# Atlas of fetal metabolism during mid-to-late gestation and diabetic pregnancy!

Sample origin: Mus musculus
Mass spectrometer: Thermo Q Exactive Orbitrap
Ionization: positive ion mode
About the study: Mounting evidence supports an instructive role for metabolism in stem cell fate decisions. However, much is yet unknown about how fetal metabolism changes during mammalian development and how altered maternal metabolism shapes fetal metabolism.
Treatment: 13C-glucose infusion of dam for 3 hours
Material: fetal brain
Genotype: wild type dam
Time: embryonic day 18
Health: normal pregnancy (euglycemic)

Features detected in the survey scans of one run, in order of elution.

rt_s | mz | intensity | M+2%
334 | 203.0518 | 1.2e4 | -
337 | 84.0811 | 1.8e5 | -
337 | 448.1909 | 9.0e4 | -
337 | 368.2164 | 7.7e4 | -
337 | 300.1904 | 7.4e4 | -
337 | 131.0830 | 6.2e4 | -
337 | 351.1745 | 5.4e4 | -
337 | 352.1695 | 4.8e4 | -
337 | 212.1179 | 3.3e4 | -
337 | 500.2945 | 3.1e4 | -
337 | 283.0315 | 2.9e4 | -
337 | 413.1760 | 2.6e4 | -
337 | 244.1103 | 2.4e4 | -
337 | 212.0680 | 2.1e4 | -
337 | 198.1230 | 1.7e4 | -
337 | 216.1222 | 1.6e4 | -
340 | 152.0561 | 1.8e5 | -
340 | 212.1046 | 1.2e5 | -
340 | 118.1010 | 1.1e5 | -
340 | 130.0910 | 1.0e5 | -
340 | 130.0459 | 7.8e4 | -
340 | 118.0510 | 7.4e4 | -
340 | 130.0823 | 6.2e4 | -
340 | 235.0916 | 5.6e4 | -
340 | 244.1281 | 5.3e4 | -
340 | 130.1247 | 5.0e4 | -
340 | 273.0471 | 4.5e4 | -
340 | 171.0891 | 4.4e4 | -
340 | 281.1344 | 3.9e4 | -
340 | 364.1695 | 3.8e4 | -
340 | 203.1018 | 3.7e4 | -
340 | 259.1640 | 3.6e4 | -
340 | 167.0909 | 3.2e4 | -
340 | 174.0381 | 3.0e4 | -
340 | 448.0838 | 3.0e4 | -
340 | 174.0495 | 2.8e4 | -
340 | 162.0495 | 2.5e4 | -
340 | 130.1061 | 2.5e4 | -
340 | 252.1179 | 2.4e4 | -
340 | 176.1275 | 2.2e4 | -
340 | 212.1209 | 2.1e4 | -
340 | 808.1419 | 1.7e4 | -
340 | 195.0735 | 1.5e4 | -
344 | 257.0732 | 1.2e5 | -
344 | 130.0806 | 8.7e4 | -
344 | 212.0575 | 6.8e4 | -
344 | 786.1612 | 5.4e4 | -
344 | 152.0675 | 4.1e4 | -
344 | 185.1642 | 4.1e4 | -
344 | 240.1079 | 3.8e4 | -
344 | 135.0663 | 1.6e4 | -
344 | 455.1643 | 1.4e4 | -
344 | 184.0727 | 1.4e4 | -
344 | 107.0702 | 1.3e4 | -
347 | 381.1783 | 6.6e4 | -
347 | 359.1542 | 5.2e4 | -
347 | 434.1746 | 4.2e4 | -
347 | 267.1187 | 4.0e4 | -
347 | 224.0578 | 3.1e4 | -
347 | 468.1599 | 2.8e4 | -
347 | 262.1384 | 2.0e4 | -
350 | 245.1484 | 1.1e5 | -
350 | 211.1045 | 4.5e4 | -
350 | 350.1539 | 4.4e4 | -
350 | 155.0421 | 4.0e4 | -
350 | 213.1590 | 1.9e4 | -
350 | 103.0503 | 1.7e4 | -
353 | 248.1229 | 1.7e5 | -
353 | 160.0963 | 1.5e5 | -
353 | 217.1174 | 3.4e4 | -
353 | 70.0638 | 2.7e4 | -
353 | 169.1328 | 2.7e4 | -
356 | 286.1747 | 1.4e5 | -
356 | 354.2005 | 1.3e5 | -
356 | 117.0873 | 1.2e5 | -
356 | 123.0401 | 6.2e4 | -
356 | 337.1588 | 4.7e4 | -
356 | 253.1148 | 4.5e4 | -
356 | 154.0259 | 4.5e4 | -
356 | 272.0786 | 3.7e4 | -
356 | 182.0143 | 3.6e4 | -
356 | 437.1304 | 3.5e4 | -
356 | 227.1379 | 3.3e4 | -
356 | 183.0776 | 3.2e4 | -
356 | 387.1408 | 2.8e4 | -
356 | 428.2370 | 2.6e4 | -
356 | 290.2674 | 2.3e4 | -
356 | 74.0968 | 2.0e4 | -
360 | 116.0772 | 1.5e5 | -
360 | 147.0434 | 1.4e5 | -
360 | 119.0488 | 1.1e5 | -
360 | 309.1463 | 8.8e4 | -
360 | 157.0966 | 7.8e4 | -
360 | 297.1432 | 7.4e4 | -
360 | 234.1429 | 7.1e4 | -
360 | 160.0339 | 6.3e4 | -
360 | 498.2782 | 6.1e4 | -
360 | 372.0814 | 5.9e4 | -
360 | 306.0795 | 5.7e4 | -
360 | 220.0362 | 5.7e4 | -
360 | 212.1741 | 5.6e4 | -
360 | 182.0529 | 4.2e4 | -
360 | 279.0997 | 3.3e4 | -
360 | 245.1233 | 3.2e4 | -
360 | 106.0862 | 2.8e4 | -
360 | 152.0703 | 2.7e4 | -
360 | 203.1828 | 2.5e4 | -
363 | 204.0623 | 1.3e5 | -
363 | 226.0440 | 1.3e5 | -
363 | 198.0882 | 1.1e5 | -
363 | 219.1329 | 1.1e5 | -
363 | 123.0439 | 1.0e5 | -
363 | 254.1225 | 9.6e4 | -
363 | 352.1065 | 6.1e4 | -
363 | 180.0682 | 4.8e4 | -
363 | 243.1076 | 4.1e4 | -
363 | 90.0916 | 4.1e4 | -
363 | 225.0859 | 1.8e4 | -
366 | 158.0918 | 1.2e5 | -
366 | 284.0976 | 9.9e4 | -
366 | 393.1670 | 9.2e4 | -
366 | 174.1481 | 6.8e4 | -
366 | 369.2114 | 5.2e4 | -
366 | 371.1109 | 5.0e4 | -
366 | 116.0473 | 4.9e4 | -
366 | 190.1430 | 3.9e4 | -
366 | 116.0968 | 3.8e4 | -
366 | 446.0677 | 3.3e4 | -
366 | 116.1429 | 3.1e4 | -
369 | 188.0344 | 1.1e5 | -
369 | 160.1094 | 5.9e4 | -
369 | 154.0438 | 3.7e4 | -
369 | 182.0164 | 3.6e4 | -
369 | 168.0486 | 2.6e4 | -
369 | 114.0549 | 2.1e4 | -
372 | 117.0770 | 5.9e4 | -
372 | 162.1567 | 3.5e4 | -
372 | 364.1154 | 3.4e4 | -
372 | 196.0797 | 2.9e4 | -
372 | 246.1438 | 2.4e4 | -
372 | 130.1587 | 2.3e4 | -
375 | 162.1025 | 1.7e5 | -
375 | 160.1396 | 1.2e5 | -
375 | 162.0944 | 1.2e5 | -
375 | 160.1256 | 1.1e5 | -
375 | 162.0823 | 1.1e5 | -
375 | 160.1547 | 1.0e5 | -
375 | 213.0628 | 9.4e4 | -
375 | 162.1251 | 9.3e4 | -
375 | 160.1086 | 6.4e4 | -
375 | 247.1279 | 4.8e4 | -
375 | 274.1861 | 4.0e4 | -
375 | 102.0914 | 3.7e4 | -
375 | 219.0707 | 2.3e4 | -
375 | 198.1230 | 2.2e4 | -
375 | 201.1224 | 2.1e4 | -
378 | 161.1298 | 5.9e4 | -
378 | 175.0571 | 5.2e4 | -
378 | 146.1363 | 3.9e4 | -
378 | 175.1688 | 3.3e4 | -
378 | 230.1127 | 2.9e4 | -
378 | 146.0966 | 2.6e4 | -
378 | 407.1092 | 2.3e4 | -
378 | 213.1588 | 2.3e4 | -
378 | 428.1293 | 2.3e4 | -
378 | 223.0955 | 2.0e4 | -
378 | 181.0074 | 1.9e4 | -
378 | 216.0656 | 1.7e4 | -
378 | 452.3196 | 1.6e4 | -
382 | 596.2140 | 1.0e5 | -
382 | 162.1234 | 9.6e4 | -
382 | 160.0786 | 9.2e4 | -
382 | 160.1118 | 9.1e4 | -
382 | 160.1569 | 7.8e4 | -
382 | 398.1287 | 6.5e4 | -
382 | 160.1878 | 5.5e4 | -
382 | 176.1041 | 4.4e4 | -
382 | 386.1938 | 3.8e4 | -
382 | 160.0602 | 3.3e4 | -
382 | 112.0756 | 3.3e4 | -
382 | 213.0149 | 3.1e4 | -
382 | 270.1185 | 2.9e4 | -
382 | 276.1429 | 2.8e4 | -
382 | 362.1191 | 2.7e4 | -
382 | 141.1130 | 2.2e4 | -
382 | 171.1373 | 2.2e4 | -
382 | 332.1840 | 2.0e4 | -
382 | 502.1070 | 2.0e4 | -
382 | 117.0697 | 1.5e4 | -
385 | 269.0384 | 1.5e5 | -
385 | 183.0427 | 1.2e5 | -
385 | 144.1014 | 1.0e5 | -
385 | 162.0762 | 7.1e4 | -
385 | 139.0174 | 4.9e4 | -
385 | 262.1276 | 4.7e4 | -
385 | 150.0755 | 4.6e4 | -
385 | 291.0202 | 4.6e4 | -
385 | 279.1174 | 4.4e4 | -
385 | 230.0415 | 3.4e4 | -
385 | 275.1339 | 3.1e4 | -
385 | 497.2253 | 2.2e4 | -
388 | 228.1069 | 5.8e4 | -
388 | 164.0661 | 5.7e4 | -
388 | 342.2007 | 5.4e4 | -
388 | 480.1257 | 3.7e4 | -
388 | 158.0806 | 3.7e4 | -
388 | 254.0683 | 3.2e4 | -
388 | 246.1326 | 2.8e4 | -
388 | 145.0967 | 2.8e4 | -
388 | 166.0970 | 2.5e4 | -
388 | 256.2623 | 2.3e4 | -
388 | 236.1489 | 2.1e4 | -
388 | 468.2415 | 1.9e4 | -
388 | 203.1830 | 1.7e4 | -
388 | 196.0726 | 1.5e4 | -
391 | 180.0860 | 1.6e5 | -
391 | 212.0119 | 1.0e5 | -
391 | 198.0965 | 7.5e4 | -
391 | 202.0705 | 7.5e4 | -
391 | 344.0878 | 6.5e4 | -
391 | 168.0761 | 4.7e4 | -
391 | 209.0720 | 4.2e4 | -
391 | 262.1014 | 3.8e4 | -
391 | 156.1015 | 3.8e4 | -
391 | 206.0620 | 3.5e4 | -
391 | 129.0656 | 3.4e4 | -
391 | 104.0425 | 3.0e4 | -
391 | 204.0770 | 3.0e4 | -
391 | 219.0258 | 2.8e4 | -
391 | 244.1170 | 2.6e4 | -
391 | 260.0729 | 2.5e4 | -
391 | 104.0825 | 1.9e4 | -
391 | 264.1077 | 1.9e4 | -
391 | 238.0913 | 1.8e4 | -
391 | 260.0884 | 1.7e4 | -
391 | 257.1679 | 1.7e4 | -
391 | 245.1486 | 1.6e4 | -
394 | 225.0708 | 1.7e5 | -
394 | 248.1118 | 7.6e4 | -
394 | 330.1281 | 5.9e4 | -
394 | 210.0602 | 5.5e4 | -
394 | 208.0445 | 4.9e4 | -
394 | 192.0648 | 4.9e4 | -
394 | 190.0815 | 3.8e4 | -
394 | 292.0343 | 3.3e4 | -
394 | 351.1571 | 3.2e4 | -
394 | 218.1014 | 2.4e4 | -
394 | 135.0663 | 1.9e4 | -
394 | 255.0077 | 1.9e4 | -
394 | 295.1122 | 1.7e4 | -
397 | 350.1001 | 5.9e4 | -
397 | 212.0646 | 5.7e4 | -
397 | 252.1431 | 5.0e4 | -
397 | 212.1356 | 4.9e4 | -
397 | 810.1296 | 3.2e4 | -
397 | 190.1180 | 2.8e4 | -
397 | 203.0738 | 2.8e4 | -
397 | 174.0391 | 2.8e4 | -
397 | 212.0488 | 2.1e4 | -
397 | 272.1328 | 2.0e4 | -
397 | 274.1747 | 2.0e4 | -
397 | 214.0316 | 1.9e4 | -
397 | 276.1544 | 1.8e4 | -
397 | 299.3042 | 1.7e4 | -
397 | 159.0760 | 1.6e4 | -
401 | 212.1289 | 1.4e5 | -
401 | 440.2039 | 1.2e5 | -
401 | 282.1173 | 9.2e4 | -
401 | 574.0921 | 6.7e4 | -
401 | 212.0793 | 6.4e4 | -
401 | 117.0658 | 5.5e4 | -
401 | 207.1074 | 5.0e4 | -
401 | 212.0518 | 4.8e4 | -
401 | 332.0736 | 4.1e4 | -
401 | 277.0880 | 3.8e4 | -
401 | 416.1543 | 3.5e4 | -
401 | 209.0763 | 3.3e4 | -
401 | 255.1167 | 3.2e4 | -
401 | 215.1381 | 3.2e4 | -
401 | 236.1118 | 2.5e4 | -
401 | 252.0474 | 1.9e4 | -
401 | 487.2110 | 1.9e4 | -
401 | 186.1231 | 1.6e4 | -
404 | 164.0288 | 1.1e5 | -
404 | 120.0556 | 1.1e5 | -
404 | 252.1067 | 8.9e4 | -
404 | 212.1153 | 8.5e4 | -
404 | 212.0721 | 8.2e4 | -
404 | 146.1647 | 7.2e4 | -
404 | 219.0967 | 5.4e4 | -
404 | 304.0989 | 5.4e4 | -
404 | 189.1058 | 5.2e4 | -
404 | 208.0776 | 5.0e4 | -
404 | 221.0415 | 4.6e4 | -
404 | 176.0910 | 4.0e4 | -
404 | 345.1673 | 3.8e4 | -
404 | 288.1370 | 3.7e4 | -
404 | 212.1199 | 3.3e4 | -
404 | 401.1752 | 3.1e4 | -
404 | 155.0421 | 2.8e4 | -
404 | 354.0753 | 2.8e4 | -
404 | 142.0858 | 2.6e4 | -
404 | 359.1825 | 2.4e4 | -
404 | 429.1577 | 2.2e4 | -
404 | 413.1748 | 2.0e4 | -
404 | 171.0888 | 2.0e4 | -
404 | 309.0406 | 1.8e4 | -
407 | 205.1176 | 1.5e5 | -
407 | 314.0833 | 1.4e5 | -
407 | 120.0744 | 1.4e5 | -
407 | 233.0621 | 1.4e5 | -
407 | 292.1015 | 1.3e5 | -
407 | 176.1275 | 1.0e5 | -
407 | 213.0841 | 9.5e4 | -
407 | 411.1592 | 9.3e4 | -
407 | 198.0423 | 8.3e4 | -
407 | 503.2064 | 8.2e4 | -
407 | 232.0420 | 7.9e4 | -
407 | 384.1482 | 7.8e4 | -
407 | 380.1498 | 6.7e4 | -
407 | 301.1415 | 6.6e4 | -
407 | 543.1812 | 5.9e4 | -
407 | 302.1433 | 5.8e4 | -
407 | 313.1221 | 5.7e4 | -
407 | 200.1123 | 4.7e4 | -
407 | 402.1888 | 4.7e4 | -
407 | 230.0265 | 4.5e4 | -
407 | 422.1041 | 4.2e4 | -
407 | 396.1272 | 3.9e4 | -
407 | 487.2779 | 3.9e4 | -
407 | 392.1195 | 3.8e4 | -
407 | 441.1533 | 3.8e4 | -
407 | 372.0821 | 3.5e4 | -
407 | 265.1018 | 2.0e4 | -
407 | 100.1122 | 1.6e4 | -
410 | 290.1334 | 1.7e5 | -
410 | 212.0611 | 1.7e5 | -
410 | 358.1956 | 1.6e5 | -
410 | 189.0863 | 1.5e5 | -
410 | 302.1333 | 1.5e5 | -
410 | 174.0756 | 1.3e5 | -
410 | 279.0465 | 1.2e5 | -
410 | 212.1251 | 1.1e5 | -
410 | 181.0326 | 1.1e5 | -
410 | 474.1596 | 7.4e4 | -
410 | 346.1229 | 5.5e4 | -
410 | 308.0896 | 5.2e4 | -
410 | 250.0846 | 5.0e4 | -
410 | 382.1987 | 4.8e4 | -
410 | 260.1706 | 4.2e4 | -
410 | 335.1034 | 4.2e4 | -
410 | 231.0966 | 4.1e4 | -
410 | 187.1071 | 4.0e4 | -
410 | 245.1122 | 3.7e4 | -
410 | 239.1227 | 3.6e4 | -
410 | 311.1069 | 3.5e4 | -
410 | 327.1019 | 3.2e4 | -
410 | 502.2736 | 2.9e4 | -
410 | 230.0779 | 2.5e4 | -
410 | 268.0835 | 2.4e4 | -
410 | 200.1023 | 2.2e4 | -
410 | 432.1800 | 2.2e4 | -
410 | 143.1063 | 2.0e4 | -
410 | 168.1226 | 1.8e4 | -
410 | 439.2084 | 1.6e4 | -
413 | 272.1422 | 1.4e5 | -
413 | 120.0572 | 1.1e5 | -
413 | 120.0540 | 9.2e4 | -
413 | 120.0768 | 8.2e4 | -
413 | 148.0599 | 7.0e4 | -
413 | 212.0758 | 6.7e4 | -
413 | 401.2128 | 5.7e4 | -
413 | 269.1323 | 5.6e4 | -
413 | 120.0727 | 5.6e4 | -
413 | 265.0844 | 3.5e4 | -
413 | 292.1400 | 3.3e4 | -
413 | 168.0683 | 2.8e4 | -
413 | 186.1061 | 2.0e4 | -
413 | 171.0988 | 1.6e4 | -
416 | 773.0736 | 1.7e5 | -
416 | 523.0460 | 1.6e5 | -
416 | 267.1254 | 1.1e5 | -
416 | 212.1040 | 1.0e5 | -
416 | 268.1289 | 9.0e4 | -
416 | 212.1109 | 5.9e4 | -
416 | 203.1017 | 4.1e4 | -
416 | 256.1744 | 2.1e4 | -
419 | 223.0804 | 1.3e5 | -
419 | 233.1122 | 1.1e5 | -
419 | 219.1331 | 1.0e5 | -
419 | 309.1277 | 1.0e5 | -
419 | 247.1390 | 1.0e5 | -
419 | 328.1125 | 8.4e4 | -
419 | 385.1523 | 7.0e4 | -
419 | 229.0847 | 2.9e4 | -
422 | 361.0858 | 1.5e5 | -
422 | 258.1681 | 1.5e5 | -
422 | 144.9816 | 8.2e4 | -
422 | 86.0603 | 8.0e4 | -
425 | 751.0919 | 1.5e5 | -
